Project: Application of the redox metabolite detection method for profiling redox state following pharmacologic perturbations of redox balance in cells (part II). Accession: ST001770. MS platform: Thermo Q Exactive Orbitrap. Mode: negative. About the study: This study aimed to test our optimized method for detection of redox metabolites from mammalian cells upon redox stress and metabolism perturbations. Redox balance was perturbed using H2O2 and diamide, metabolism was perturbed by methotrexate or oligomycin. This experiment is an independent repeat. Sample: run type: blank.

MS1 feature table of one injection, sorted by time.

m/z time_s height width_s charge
207.103 513 2.5e4 13 -
216.934 513 2.5e4 13 -
428.827 513 2.4e4 13 -
239.129 513 2.2e4 8 -
234.945 513 2.2e4 18 -
227.093 513 1.7e4 4 -
167.071 513 1.4e4 11 -
330.881 513 1.4e4 4 -
304.901 514 1.7e4 9 -
153.042 515 2.9e4 37 -
99.009 515 2.4e4 15 -
110.025 515 2.2e4 9 -
333.881 515 1.9e4 11 -
277.883 515 1.7e4 13 -
295.228 515 1.5e4 13 -
410.825 515 1.4e4 17 -
189.077 517 2.1e4 20 -
131.071 517 2.1e4 11 -
170.082 517 2.0e4 20 -
298.047 517 1.9e4 7 -
145.014 517 1.9e4 15 -
152.927 517 1.9e4 9 -
170.102 517 1.6e4 9 -
304.861 517 1.6e4 9 -
280.898 517 1.5e4 20 -
163.077 519 2.7e4 26 -
140.072 519 2.4e4 22 -
300.894 519 2.3e4 7 -
180.990 519 2.2e4 11 -
179.035 519 2.2e4 15 -
215.056 519 2.0e4 13 -
166.041 519 2.0e4 17 -
243.160 519 1.7e4 9 -
255.901 519 1.5e4 9 -
326.942 519 1.4e4 9 -
382.866 519 1.4e4 7 -
295.907 519 1.3e4 11 -
200.958 522 2.7e4 37 -
93.019 522 2.7e4 26 -
492.871 522 2.6e4 57 -
